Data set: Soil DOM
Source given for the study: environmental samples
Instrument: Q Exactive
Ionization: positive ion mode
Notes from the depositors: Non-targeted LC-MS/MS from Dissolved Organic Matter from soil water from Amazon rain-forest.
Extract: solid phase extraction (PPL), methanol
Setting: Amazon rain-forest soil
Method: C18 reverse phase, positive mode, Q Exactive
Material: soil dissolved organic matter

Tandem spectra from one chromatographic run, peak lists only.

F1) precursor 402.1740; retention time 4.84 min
{"moz": [233.1168, 261.1109, 275.1260, 279.1208, 289.1051, 303.1207, 307.1151, 321.1312, 335.1106, 339.1422, 349.1264, 349.1631, 367.1369, 385.1467],
 "relInt": [245, 315, 237, 254, 307, 295, 404, 537, 318, 458, 565, 396, 999, 321]}

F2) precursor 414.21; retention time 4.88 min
{"moz": [273.1105, 287.1260, 301.1049, 315.1206, 315.1570, 319.1158, 333.1310, 333.1678, 351.1425, 361.1259, 361.1633, 379.1362, 379.1750, 397.1458],
 "relInt": [327, 323, 335, 305, 272, 359, 529, 308, 638, 590, 498, 999, 541, 621]}

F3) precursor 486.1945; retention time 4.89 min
{"moz": [109.0643, 285.1100, 313.1110, 327.1212, 337.1047, 345.1317, 355.1162, 373.1254, 387.1403, 391.1383, 405.1539, 423.1655, 433.1408, 451.1557],
 "relInt": [390, 439, 397, 504, 428, 490, 528, 671, 421, 457, 715, 395, 823, 999]}

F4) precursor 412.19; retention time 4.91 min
{"moz": [271.1313, 303.1210, 313.1416, 317.1367, 331.1153, 331.1526, 341.1370, 349.1265, 349.1636, 359.1473, 377.1200, 377.1586, 395.1301, 395.1693],
 "relInt": [323, 289, 390, 346, 394, 518, 280, 428, 412, 756, 745, 999, 511, 568]}

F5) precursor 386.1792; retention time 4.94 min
{"moz": [217.1212, 245.1160, 263.1266, 273.1107, 277.1415, 287.1260, 291.1210, 305.1364, 323.1470, 333.1313, 351.1050, 351.1421, 351.1795, 369.1525],
 "relInt": [211, 259, 253, 268, 243, 233, 319, 541, 441, 540, 258, 999, 224, 428]}

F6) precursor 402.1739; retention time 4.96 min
{"moz": [261.1110, 275.1264, 279.1213, 289.1053, 303.1205, 307.1155, 321.1316, 335.1104, 339.1422, 349.1262, 349.1637, 367.1368, 367.1746, 385.1494],
 "relInt": [314, 287, 283, 330, 289, 411, 509, 363, 440, 549, 420, 999, 288, 313]}

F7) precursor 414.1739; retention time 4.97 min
{"moz": [273.1107, 287.1257, 291.1210, 301.1051, 315.1572, 319.1156, 333.1314, 333.1675, 351.1422, 361.1256, 361.1633, 379.1369, 379.1753, 397.1449],
 "relInt": [250, 251, 254, 259, 229, 356, 510, 226, 484, 430, 469, 999, 421, 494]}

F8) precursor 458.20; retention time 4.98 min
{"moz": [201.0900, 345.1322, 349.1264, 359.1469, 363.1438, 373.1277, 377.1166, 377.1601, 387.1387, 391.1391, 395.1255, 405.1532, 423.1209, 423.1671],
 "relInt": [339, 513, 340, 506, 525, 370, 416, 737, 434, 355, 352, 726, 419, 999]}

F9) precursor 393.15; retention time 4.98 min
{"moz": [123.0799, 227.1065, 241.1212, 269.1158, 283.1320, 287.1262, 297.1473, 315.1212, 329.1361, 347.1476, 357.1310, 375.1401, 375.1830, 393.1510],
 "relInt": [180, 185, 175, 203, 164, 188, 171, 200, 326, 248, 180, 385, 244, 999]}

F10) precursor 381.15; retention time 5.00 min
{"moz": [187.1108, 229.1219, 257.1161, 271.1317, 275.1266, 285.1107, 289.1418, 303.1220, 317.1371, 335.1474, 345.1358, 345.1659, 363.1420, 381.1512],
 "relInt": [441, 547, 569, 402, 421, 448, 412, 422, 609, 423, 463, 466, 800, 999]}

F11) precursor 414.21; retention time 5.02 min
{"moz": [245.1162, 273.1108, 287.1260, 305.1363, 315.1570, 319.1157, 333.1313, 333.1683, 351.1420, 361.1259, 361.1634, 379.1367, 379.1753, 397.1468],
 "relInt": [244, 296, 286, 297, 244, 366, 596, 288, 520, 530, 460, 999, 480, 474]}

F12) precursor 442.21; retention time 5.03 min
{"moz": [301.1415, 329.1369, 333.1317, 343.1525, 347.1480, 361.1257, 361.1635, 379.1360, 379.1746, 389.1194, 389.1581, 407.1299, 407.1689, 425.1313],
 "relInt": [356, 376, 406, 399, 347, 523, 602, 478, 428, 381, 778, 823, 999, 410]}

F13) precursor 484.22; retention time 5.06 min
{"moz": [109.0645, 343.1177, 343.1509, 371.1476, 375.1427, 385.1662, 403.1803, 413.1541, 421.1380, 421.1861, 431.1719, 449.1357, 449.1889, 467.1393],
 "relInt": [410, 450, 464, 415, 482, 556, 585, 479, 440, 427, 786, 662, 999, 418]}

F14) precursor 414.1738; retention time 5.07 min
{"moz": [287.1261, 291.1211, 315.1202, 315.1573, 319.1158, 319.1521, 333.1311, 333.1679, 351.1419, 361.1254, 361.1633, 379.1363, 379.1749, 397.1447],
 "relInt": [347, 341, 338, 363, 369, 324, 638, 384, 489, 570, 668, 999, 651, 634]}

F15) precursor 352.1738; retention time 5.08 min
{"moz": [154.0492, 214.0842, 226.1216, 243.1232, 274.1424, 284.1269, 292.1532, 299.1271, 302.1368, 317.1375, 320.1477, 334.1648, 335.1476, 352.1752],
 "relInt": [224, 67, 203, 124, 999, 66, 69, 61, 619, 128, 179, 199, 136, 579]}

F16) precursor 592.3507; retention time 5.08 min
{"moz": [87.0437, 89.0594, 117.0541, 133.0853, 161.0805, 177.1113],
 "relInt": [44, 372, 999, 241, 90, 58]}

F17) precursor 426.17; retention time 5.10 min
{"moz": [271.1315, 285.1427, 313.1418, 327.1572, 331.1155, 345.1315, 345.1685, 363.1417, 373.1252, 373.1633, 391.1361, 391.1744, 409.1415, 409.1862],
 "relInt": [279, 287, 306, 290, 335, 541, 430, 584, 444, 588, 999, 788, 623, 298]}

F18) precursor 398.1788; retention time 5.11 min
{"moz": [257.1159, 271.1312, 275.1260, 289.1415, 299.1262, 299.1623, 303.1210, 317.1367, 335.1472, 345.1317, 345.1685, 363.1422, 363.1798, 381.1527],
 "relInt": [230, 258, 249, 218, 236, 205, 297, 555, 446, 474, 341, 999, 337, 659]}

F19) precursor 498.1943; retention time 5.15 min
{"moz": [109.0644, 121.0642, 135.0799, 325.1426, 343.1162, 371.1483, 385.1673, 399.1833, 417.1463, 435.1574, 445.1436, 445.1960, 463.1494, 463.2015],
 "relInt": [519, 411, 393, 394, 394, 435, 438, 435, 573, 526, 660, 653, 999, 519]}

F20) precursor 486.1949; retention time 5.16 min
{"moz": [109.0642, 123.0800, 135.0800, 163.0751, 205.0843, 299.1256, 313.1052, 327.1208, 373.1237, 387.1828, 391.1371, 405.1508, 433.1394, 451.1557],
 "relInt": [414, 445, 444, 439, 449, 449, 438, 416, 550, 461, 602, 707, 912, 999]}

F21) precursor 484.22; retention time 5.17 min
{"moz": [189.0902, 201.0904, 283.1314, 315.1200, 325.1418, 343.1531, 385.1635, 403.1292, 403.1783, 417.1595, 421.1381, 431.1720, 449.1359, 449.1875],
 "relInt": [396, 346, 363, 348, 400, 382, 503, 361, 542, 377, 397, 681, 624, 999]}

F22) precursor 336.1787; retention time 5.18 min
{"moz": [109.1008, 123.1162, 137.1318, 170.0440, 178.0490, 182.0440, 196.0594, 210.0751, 224.0908, 262.1060, 276.1216, 318.1685, 336.1791],
 "relInt": [66, 29, 113, 37, 51, 928, 172, 120, 30, 88, 36, 601, 999]}

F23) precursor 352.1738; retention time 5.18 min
{"moz": [154.0491, 168.0651, 226.1213, 228.1005, 232.0961, 274.1423, 289.1430, 292.1529, 302.1371, 317.1381, 320.1478, 334.1645, 335.1487, 352.1759],
 "relInt": [422, 133, 169, 97, 176, 999, 107, 282, 560, 240, 610, 344, 287, 813]}

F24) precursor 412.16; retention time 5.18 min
{"moz": [271.1313, 285.1472, 299.1262, 303.1213, 313.1413, 317.1367, 331.1524, 349.1259, 349.1635, 359.1471, 377.1194, 377.1578, 395.1300, 395.1688],
 "relInt": [280, 269, 300, 254, 327, 342, 569, 298, 354, 534, 449, 999, 346, 539]}

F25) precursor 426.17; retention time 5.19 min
{"moz": [257.1163, 285.1106, 313.1415, 331.1150, 331.1527, 345.1316, 345.1687, 363.1419, 373.1248, 373.1632, 391.1360, 391.1747, 409.1412, 409.1859],
 "relInt": [287, 301, 314, 345, 321, 575, 400, 549, 413, 551, 999, 647, 586, 343]}

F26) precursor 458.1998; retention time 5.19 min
{"moz": [109.0644, 299.1264, 317.1360, 331.1522, 345.1318, 359.1469, 363.1440, 373.1236, 377.1583, 391.1377, 395.1244, 405.1495, 405.2011, 423.1665],
 "relInt": [352, 393, 459, 365, 470, 430, 452, 397, 697, 464, 408, 691, 405, 999]}

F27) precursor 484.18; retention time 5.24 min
{"moz": [109.0645, 147.0799, 151.0747, 329.1366, 343.1138, 371.1480, 385.1637, 403.1355, 403.1790, 421.1397, 431.1664, 449.1368, 449.1873, 467.1434],
 "relInt": [523, 438, 446, 486, 504, 565, 764, 508, 780, 507, 999, 705, 874, 507]}

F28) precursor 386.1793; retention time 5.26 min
{"moz": [245.1166, 273.1104, 277.1416, 287.1263, 291.1209, 305.1364, 319.1157, 323.1472, 333.1314, 333.1681, 337.1265, 351.1419, 351.1797, 369.1526],
 "relInt": [297, 265, 235, 268, 320, 452, 267, 455, 524, 241, 258, 999, 276, 433]}

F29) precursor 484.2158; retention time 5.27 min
{"moz": [109.0643, 165.0906, 175.0744, 357.1684, 371.1488, 385.1633, 389.1600, 403.1277, 403.1809, 417.1576, 431.1695, 449.1355, 449.1877, 467.2032],
 "relInt": [380, 389, 453, 465, 430, 625, 393, 578, 516, 393, 999, 706, 995, 384]}

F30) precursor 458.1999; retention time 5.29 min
{"moz": [109.0643, 189.0905, 299.1253, 331.1528, 345.1318, 359.1470, 363.1434, 377.1581, 387.1366, 391.1373, 395.1740, 405.1491, 423.1216, 423.1670],
 "relInt": [522, 505, 471, 555, 663, 552, 664, 983, 467, 547, 590, 999, 595, 999]}

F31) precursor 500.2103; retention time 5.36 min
{"moz": [109.0643, 123.0799, 135.0799, 351.1205, 369.1296, 383.1454, 401.1562, 405.1572, 415.1372, 419.1732, 433.1492, 447.1609, 465.1754, 483.1865],
 "relInt": [563, 459, 404, 436, 490, 462, 450, 479, 430, 624, 513, 905, 999, 445]}

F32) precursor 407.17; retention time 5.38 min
{"moz": [109.0643, 161.0954, 189.0902, 241.1208, 269.1171, 283.1315, 301.1413, 329.1364, 343.1530, 361.1633, 371.1448, 389.1559, 389.1959, 407.1667],
 "relInt": [242, 239, 231, 240, 228, 248, 235, 270, 259, 305, 254, 454, 225, 999]}

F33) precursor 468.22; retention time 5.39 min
{"moz": [327.1205, 327.1578, 359.1474, 369.1684, 387.1351, 387.1841, 397.1617, 405.1461, 405.1985, 415.1331, 415.1784, 433.1355, 433.1960, 451.1486],
 "relInt": [433, 400, 427, 453, 572, 587, 493, 493, 412, 424, 672, 999, 839, 604]}

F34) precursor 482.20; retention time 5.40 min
{"moz": [123.0799, 341.1361, 369.1302, 383.1438, 387.1398, 401.1514, 401.1960, 419.1679, 429.1430, 429.2029, 447.1545, 447.2044, 465.1683, 482.1988],
 "relInt": [450, 457, 445, 452, 555, 824, 535, 619, 999, 555, 955, 686, 515, 485]}

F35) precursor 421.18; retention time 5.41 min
{"moz": [107.0849, 109.0643, 135.0799, 151.0749, 173.0952, 177.0901, 189.0903, 227.1059, 297.1469, 339.1578, 357.1684, 385.1623, 403.1753, 421.1853],
 "relInt": [250, 255, 345, 237, 313, 237, 236, 273, 271, 257, 322, 354, 618, 999]}

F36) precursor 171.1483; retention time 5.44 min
{"moz": [83.0852, 89.0705, 171.1483],
 "relInt": [121, 733, 999]}

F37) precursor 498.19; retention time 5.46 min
{"moz": [95.0489, 123.0799, 133.1004, 137.0592, 161.0958, 177.0907, 357.1314, 399.1405, 403.1360, 417.1513, 445.1411, 445.1918, 463.1439, 463.2114],
 "relInt": [416, 475, 375, 396, 363, 471, 404, 377, 407, 378, 379, 605, 999, 480]}

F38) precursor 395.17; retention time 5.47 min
{"moz": [161.0953, 187.1111, 243.1372, 271.1311, 289.1407, 313.1418, 317.1367, 331.1524, 349.1631, 359.1468, 360.1491, 377.1586, 378.1591, 395.1699],
 "relInt": [466, 484, 456, 716, 529, 520, 691, 634, 546, 560, 529, 912, 503, 999]}

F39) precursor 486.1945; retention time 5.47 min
{"moz": [295.0948, 313.1053, 323.0893, 331.1159, 341.1001, 345.1314, 355.1162, 359.1105, 373.1242, 377.1216, 391.1356, 405.1505, 433.1374, 451.1498],
 "relInt": [513, 578, 501, 532, 999, 514, 481, 739, 793, 625, 768, 640, 695, 714]}

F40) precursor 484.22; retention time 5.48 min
{"moz": [109.0645, 123.0796, 165.0900, 245.1149, 325.1421, 371.1474, 385.1643, 389.1147, 403.1766, 421.1360, 421.1951, 431.1656, 449.1338, 449.1849],
 "relInt": [426, 386, 409, 347, 364, 466, 349, 354, 519, 399, 351, 773, 383, 999]}

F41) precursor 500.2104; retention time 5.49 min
{"moz": [267.1006, 299.1263, 309.1103, 327.1212, 337.1046, 341.1373, 355.1160, 369.1309, 387.1424, 391.1351, 401.1571, 405.1537, 419.1705, 465.1743],
 "relInt": [582, 633, 857, 564, 926, 590, 865, 936, 999, 640, 641, 727, 755, 951]}

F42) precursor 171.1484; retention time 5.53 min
{"moz": [83.0853, 89.0706, 171.1484],
 "relInt": [106, 682, 999]}

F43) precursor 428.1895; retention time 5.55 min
{"moz": [287.1264, 305.1362, 315.1208, 319.1525, 333.1318, 347.1475, 351.1420, 361.1266, 365.1580, 375.1416, 375.1797, 393.1524, 393.1919, 411.1644],
 "relInt": [401, 303, 291, 269, 505, 538, 273, 359, 430, 566, 401, 999, 347, 463]}

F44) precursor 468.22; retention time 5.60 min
{"moz": [135.0795, 309.1467, 327.1577, 345.1315, 369.1685, 387.1353, 387.1823, 397.1618, 405.1450, 405.1988, 415.1752, 433.1441, 433.1921, 451.1460],
 "relInt": [388, 398, 391, 369, 540, 528, 536, 366, 490, 426, 634, 879, 999, 597]}

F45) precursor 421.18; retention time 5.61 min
{"moz": [109.0643, 123.0798, 135.0797, 137.0589, 173.0955, 187.1112, 189.0907, 241.1222, 283.1308, 339.1575, 343.1561, 357.1694, 385.1615, 403.1736],
 "relInt": [560, 538, 530, 522, 527, 568, 568, 503, 506, 516, 520, 576, 573, 999]}

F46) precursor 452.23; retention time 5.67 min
{"moz": [311.1258, 329.1371, 343.1535, 353.1354, 357.1285, 371.1446, 371.1900, 389.1561, 399.1336, 399.1823, 417.1451, 417.1906, 435.1564, 435.2052],
 "relInt": [371, 328, 332, 310, 343, 569, 411, 706, 467, 660, 999, 807, 676, 349]}

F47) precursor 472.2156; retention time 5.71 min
{"moz": [135.0798, 139.0748, 175.0750, 177.0904, 207.1003, 313.1416, 331.1519, 359.1471, 387.1410, 391.1761, 405.1557, 419.1671, 437.1355, 437.1848],
 "relInt": [409, 405, 401, 408, 401, 418, 441, 526, 407, 519, 516, 773, 462, 999]}

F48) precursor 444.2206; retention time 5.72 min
{"moz": [203.1049, 303.1212, 317.1366, 331.1154, 331.1526, 349.1267, 349.1638, 359.1469, 363.1418, 381.1525, 391.1271, 391.1765, 409.1410, 409.1857],
 "relInt": [357, 404, 380, 384, 538, 487, 359, 400, 609, 444, 393, 730, 999, 512]}

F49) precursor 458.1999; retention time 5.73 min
{"moz": [123.0797, 135.0799, 299.1261, 303.1208, 317.1370, 331.1520, 345.1317, 363.1423, 377.1562, 391.1337, 395.1728, 405.1452, 405.1910, 423.1605],
 "relInt": [450, 510, 491, 609, 513, 436, 559, 731, 701, 475, 468, 851, 564, 999]}

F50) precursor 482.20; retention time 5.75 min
{"moz": [173.0958, 177.0902, 215.1059, 355.1530, 387.1408, 401.1544, 411.1787, 415.1322, 419.1640, 429.1453, 429.1941, 447.1520, 447.2136, 465.1683],
 "relInt": [415, 402, 394, 429, 490, 816, 408, 414, 467, 405, 999, 846, 657, 472]}

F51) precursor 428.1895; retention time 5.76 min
{"moz": [287.1262, 301.1412, 305.1368, 315.1572, 319.1529, 333.1315, 347.1476, 365.1580, 375.1415, 375.1797, 379.1375, 393.1525, 393.1912, 411.1635],
 "relInt": [355, 331, 324, 338, 313, 481, 675, 492, 511, 441, 324, 999, 420, 392]}

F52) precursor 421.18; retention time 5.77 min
{"moz": [121.0642, 123.0801, 125.0591, 135.0798, 199.1111, 241.1217, 297.1103, 311.1623, 339.1573, 343.1525, 357.1676, 375.1813, 385.1626, 403.1751],
 "relInt": [520, 561, 538, 620, 533, 602, 517, 521, 531, 735, 654, 673, 697, 999]}

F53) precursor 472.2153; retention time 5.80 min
{"moz": [123.0801, 151.0747, 167.0695, 175.0747, 359.1472, 363.1427, 373.1590, 377.1158, 377.1630, 391.1768, 405.1541, 419.1677, 437.1233, 437.1855],
 "relInt": [394, 396, 406, 481, 576, 404, 389, 399, 451, 518, 607, 776, 440, 999]}

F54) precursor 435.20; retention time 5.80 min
{"moz": [109.0645, 121.1009, 123.0798, 135.0800, 149.0957, 159.0799, 177.0903, 215.1071, 311.1620, 339.1585, 357.1679, 399.1794, 417.1489, 417.1940],
 "relInt": [543, 570, 684, 603, 613, 531, 528, 547, 529, 557, 621, 642, 551, 999]}

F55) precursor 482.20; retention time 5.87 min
{"moz": [107.0850, 135.0799, 369.1295, 369.1696, 383.1851, 387.1378, 401.1501, 401.2012, 419.1616, 429.1477, 429.1949, 447.1512, 447.2036, 465.1644],
 "relInt": [427, 401, 430, 403, 433, 433, 451, 596, 493, 453, 651, 999, 749, 380]}

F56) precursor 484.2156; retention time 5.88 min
{"moz": [109.0642, 161.0953, 163.0742, 301.1418, 325.1414, 329.1360, 343.1528, 375.1404, 385.1635, 389.1599, 403.1761, 417.1520, 431.1627, 449.1778],
 "relInt": [394, 400, 380, 351, 378, 352, 458, 377, 468, 491, 518, 353, 670, 999]}

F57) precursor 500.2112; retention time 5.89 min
{"moz": [101.0593, 167.0701, 267.1006, 299.1255, 309.1104, 315.1554, 327.1208, 337.1042, 341.1365, 355.1162, 359.1473, 405.1511, 447.1512, 465.1683],
 "relInt": [999, 504, 469, 481, 632, 530, 491, 559, 532, 677, 566, 490, 592, 790]}

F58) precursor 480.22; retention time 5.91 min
{"moz": [119.0847, 123.0802, 133.1005, 161.0954, 173.0954, 189.0901, 339.1578, 381.1685, 385.1656, 399.1789, 427.1737, 445.1390, 445.1866, 463.2010],
 "relInt": [446, 447, 360, 367, 382, 472, 496, 373, 449, 709, 829, 350, 999, 732]}

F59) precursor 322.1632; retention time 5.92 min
{"moz": [95.0851, 123.1161, 154.0492, 168.0648, 182.0802, 187.1109, 216.1010, 230.1165, 244.1317, 245.1397, 276.1579, 304.1526, 322.1632],
 "relInt": [41, 45, 315, 197, 107, 27, 58, 125, 41, 101, 862, 173, 999]}

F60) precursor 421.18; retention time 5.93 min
{"moz": [95.0852, 107.0849, 109.0643, 123.0802, 135.0798, 161.0955, 173.0954, 189.0907, 225.1278, 297.1471, 343.1526, 357.1682, 375.1788, 403.1717],
 "relInt": [527, 547, 578, 594, 567, 596, 556, 563, 531, 715, 753, 654, 560, 999]}

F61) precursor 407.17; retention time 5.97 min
{"moz": [109.0644, 173.0955, 227.1062, 229.1218, 269.1162, 283.1313, 301.1414, 329.1371, 343.1526, 361.1630, 371.1848, 389.1516, 389.1997, 407.1649],
 "relInt": [313, 289, 333, 285, 344, 302, 308, 412, 361, 324, 327, 508, 526, 999]}

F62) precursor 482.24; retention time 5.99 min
{"moz": [109.0641, 163.0746, 359.1472, 369.1299, 373.1636, 387.1372, 401.1483, 401.2000, 415.1277, 419.1612, 429.1939, 447.1511, 447.2148, 465.1617],
 "relInt": [459, 415, 415, 403, 386, 392, 417, 624, 385, 444, 965, 999, 631, 523]}

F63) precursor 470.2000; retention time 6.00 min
{"moz": [151.0749, 329.1367, 347.1474, 357.1303, 375.1402, 389.1534, 389.2021, 399.1799, 407.1653, 417.1502, 417.1973, 435.1528, 435.2026, 470.2005],
 "relInt": [525, 552, 478, 499, 747, 838, 623, 492, 468, 631, 833, 999, 961, 492]}

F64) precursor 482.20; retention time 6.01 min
{"moz": [109.0641, 123.0796, 135.0797, 161.0955, 341.1739, 369.1693, 373.1633, 401.1493, 401.2023, 419.1614, 429.1926, 447.1500, 447.2135, 465.2111],
 "relInt": [383, 402, 398, 348, 343, 379, 391, 471, 515, 427, 767, 999, 631, 476]}

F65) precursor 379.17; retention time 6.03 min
{"moz": [199.1105, 213.1269, 241.1215, 255.1372, 273.1462, 283.1311, 287.1261, 301.1416, 315.1570, 319.1530, 333.1681, 343.1526, 361.1628, 379.1738],
 "relInt": [261, 265, 289, 378, 259, 319, 273, 470, 371, 326, 391, 331, 643, 999]}

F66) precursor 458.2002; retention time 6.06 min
{"moz": [173.0950, 205.0847, 299.1256, 317.1369, 345.1318, 363.1436, 377.1568, 391.1331, 395.1689, 405.1441, 405.1891, 409.1461, 423.1594, 441.1767],
 "relInt": [379, 381, 377, 379, 389, 474, 583, 550, 413, 590, 489, 386, 999, 401]}

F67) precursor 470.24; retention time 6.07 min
{"moz": [135.0797, 151.0749, 189.0903, 287.1259, 329.1371, 361.1626, 375.1411, 389.1524, 389.2028, 407.1653, 417.1497, 417.1951, 435.1530, 435.2037],
 "relInt": [486, 464, 483, 486, 532, 446, 530, 749, 555, 572, 537, 763, 999, 765]}

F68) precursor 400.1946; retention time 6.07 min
{"moz": [98.0596, 259.1315, 287.1262, 305.1360, 319.1525, 323.1470, 333.1312, 337.1626, 347.1472, 347.1847, 351.1421, 365.1576, 365.1956, 383.1698],
 "relInt": [474, 304, 391, 460, 488, 284, 343, 402, 473, 291, 299, 999, 290, 343]}

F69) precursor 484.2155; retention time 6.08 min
{"moz": [161.0952, 163.0747, 173.0950, 179.1055, 191.1052, 201.0898, 343.1518, 371.1477, 385.1613, 389.1584, 403.1734, 421.1862, 431.1617, 449.1752],
 "relInt": [446, 475, 416, 403, 382, 408, 391, 455, 434, 533, 645, 519, 701, 999]}

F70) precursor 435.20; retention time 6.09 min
{"moz": [107.0849, 109.0644, 119.0849, 123.0795, 135.0796, 149.0956, 161.0950, 227.1051, 325.1417, 339.1606, 357.1690, 371.1835, 389.2004, 417.1902],
 "relInt": [391, 431, 459, 486, 450, 404, 419, 454, 387, 404, 444, 500, 418, 999]}

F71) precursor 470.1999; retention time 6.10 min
{"moz": [161.0951, 329.1370, 343.1526, 357.1693, 375.1391, 375.1836, 389.1534, 389.1999, 407.1638, 417.1501, 417.1947, 421.1433, 435.1521, 435.2038],
 "relInt": [410, 462, 472, 446, 521, 412, 489, 462, 459, 468, 610, 401, 999, 736]}

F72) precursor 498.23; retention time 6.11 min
{"moz": [107.0848, 109.0644, 119.0851, 123.0798, 135.0797, 149.0952, 165.0896, 357.1693, 399.1803, 403.1799, 417.1906, 445.1805, 463.1485, 463.2002],
 "relInt": [388, 411, 340, 346, 470, 377, 429, 431, 373, 438, 534, 575, 377, 999]}

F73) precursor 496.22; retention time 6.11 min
{"moz": [107.0851, 109.0643, 123.0798, 151.0746, 173.0957, 175.0740, 187.1105, 355.1521, 415.1656, 433.1841, 443.1582, 461.1717, 461.2210, 479.1864],
 "relInt": [425, 504, 486, 408, 453, 414, 444, 459, 557, 571, 586, 999, 522, 461]}

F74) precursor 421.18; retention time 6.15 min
{"moz": [109.0643, 119.0852, 123.0798, 135.0799, 161.0952, 177.0904, 189.0907, 213.0908, 227.1059, 297.1469, 311.1622, 343.1532, 385.2043, 403.1700],
 "relInt": [652, 534, 569, 578, 620, 594, 609, 542, 610, 626, 598, 622, 656, 999]}

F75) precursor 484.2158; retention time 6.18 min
{"moz": [109.0644, 123.0797, 135.0797, 189.0907, 325.1414, 343.1527, 371.1474, 385.1600, 389.1572, 403.1716, 421.1892, 431.1606, 449.1792, 467.1917],
 "relInt": [404, 401, 435, 397, 377, 470, 464, 375, 495, 489, 398, 784, 999, 423]}

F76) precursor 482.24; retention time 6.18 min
{"moz": [107.0850, 163.0747, 173.0958, 189.0901, 199.1106, 373.1633, 387.1359, 401.1490, 401.1994, 419.1618, 429.1922, 447.1571, 447.2098, 465.1626],
 "relInt": [447, 389, 391, 406, 393, 430, 391, 581, 532, 512, 727, 759, 999, 500]}

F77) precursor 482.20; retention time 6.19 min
{"moz": [107.0852, 123.0799, 135.0797, 149.0952, 341.1734, 383.1858, 387.1369, 401.1498, 401.2001, 429.1906, 433.1413, 447.1574, 447.2100, 465.1575],
 "relInt": [364, 509, 398, 367, 357, 385, 367, 490, 421, 664, 393, 694, 999, 351]}

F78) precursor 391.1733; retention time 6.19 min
{"moz": [149.0227, 173.0952, 253.1220, 267.1365, 271.1310, 285.1469, 313.1412, 327.1573, 331.1519, 345.1683, 355.1519, 373.1631, 373.2004, 391.1726],
 "relInt": [426, 197, 230, 234, 196, 220, 292, 241, 226, 290, 249, 422, 320, 999]}

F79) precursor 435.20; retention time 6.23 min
{"moz": [107.0848, 109.0642, 119.0849, 121.1006, 123.0798, 149.0956, 161.0941, 173.0955, 311.1628, 353.1725, 357.1690, 399.1781, 417.1497, 417.1925],
 "relInt": [651, 678, 616, 642, 725, 662, 648, 613, 644, 634, 752, 763, 612, 999]}

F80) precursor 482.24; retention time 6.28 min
{"moz": [109.0642, 119.0849, 123.0799, 173.0952, 175.1114, 341.1383, 383.1834, 387.1837, 401.1487, 401.2008, 429.1892, 447.1595, 447.2103, 465.1599],
 "relInt": [442, 444, 516, 442, 440, 478, 586, 551, 551, 545, 792, 999, 702, 478]}

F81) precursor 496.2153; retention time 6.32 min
{"moz": [107.0850, 109.0645, 123.0798, 135.0800, 151.0749, 161.0953, 191.1060, 355.1521, 373.1631, 415.1674, 443.2136, 461.1682, 461.2200, 479.1836],
 "relInt": [476, 458, 507, 559, 426, 459, 465, 551, 418, 580, 592, 999, 706, 613]}

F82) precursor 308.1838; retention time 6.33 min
{"moz": [101.0592, 109.1007, 136.0385, 137.1318, 154.0491, 168.0647, 182.0803, 216.1010, 230.1165, 234.1112, 244.1320, 259.1551, 290.1734, 308.1837],
 "relInt": [45, 96, 40, 100, 592, 256, 158, 86, 138, 58, 125, 94, 999, 889]}

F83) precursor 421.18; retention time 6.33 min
{"moz": [107.0853, 109.0641, 117.0540, 119.0849, 123.0800, 135.0799, 161.0952, 215.1057, 255.1374, 297.1467, 325.1424, 357.1681, 403.1714, 421.1862],
 "relInt": [292, 319, 275, 289, 325, 447, 293, 280, 271, 295, 297, 317, 540, 999]}

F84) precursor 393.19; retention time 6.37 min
{"moz": [227.1058, 241.1209, 255.1369, 283.1308, 287.1627, 297.1469, 301.1419, 315.1206, 315.1573, 329.1729, 333.1318, 347.1843, 375.1782, 393.1896],
 "relInt": [355, 352, 437, 449, 386, 474, 351, 390, 579, 551, 349, 398, 927, 999]}

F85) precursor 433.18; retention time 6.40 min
{"moz": [107.0851, 109.0642, 123.0799, 135.0798, 161.0956, 187.1111, 189.0898, 309.1467, 369.2088, 387.1777, 397.1999, 415.1662, 415.2110, 433.1835],
 "relInt": [159, 158, 175, 166, 215, 159, 192, 157, 176, 168, 165, 323, 239, 999]}

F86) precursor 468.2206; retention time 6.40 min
{"moz": [109.0643, 135.0800, 267.1361, 327.1582, 355.1522, 369.1684, 373.1641, 387.1768, 401.1583, 405.1928, 415.1687, 433.1415, 433.1844, 451.1982],
 "relInt": [406, 375, 377, 409, 452, 552, 587, 830, 456, 555, 786, 385, 999, 541]}

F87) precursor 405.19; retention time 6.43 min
{"moz": [109.0642, 135.0796, 173.0954, 267.1365, 271.1316, 281.1516, 327.1580, 341.1734, 345.1686, 359.1839, 369.1653, 387.1401, 387.1801, 405.1895],
 "relInt": [190, 195, 192, 189, 187, 203, 273, 238, 253, 194, 218, 204, 478, 999]}

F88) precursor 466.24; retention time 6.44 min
{"moz": [135.0797, 147.0795, 343.1527, 357.1678, 367.1889, 371.1448, 385.1583, 385.2040, 403.1706, 413.1556, 413.1982, 431.1581, 431.2156, 449.1709],
 "relInt": [449, 434, 416, 439, 493, 446, 616, 703, 639, 506, 654, 999, 841, 895]}

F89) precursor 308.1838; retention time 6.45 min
{"moz": [109.1007, 123.0308, 137.1318, 142.0493, 154.0492, 168.0647, 182.0803, 216.1009, 230.1164, 234.1112, 244.1319, 259.1555, 290.1734, 308.1837],
 "relInt": [44, 36, 94, 44, 717, 169, 104, 65, 60, 28, 76, 49, 478, 999]}

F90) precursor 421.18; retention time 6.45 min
{"moz": [107.0851, 123.0800, 135.0797, 157.1010, 161.0952, 173.0953, 185.0953, 199.1113, 297.1463, 343.1523, 385.2025, 403.1705, 403.2120, 421.1844],
 "relInt": [366, 352, 334, 265, 267, 347, 296, 276, 286, 297, 318, 563, 305, 999]}

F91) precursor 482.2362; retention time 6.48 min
{"moz": [109.0644, 121.1009, 149.0958, 177.0905, 369.1688, 383.1819, 387.1837, 401.1988, 415.1783, 429.1856, 429.2299, 447.1562, 447.2064, 465.2195],
 "relInt": [454, 435, 480, 426, 555, 441, 457, 649, 802, 729, 464, 554, 999, 444]}
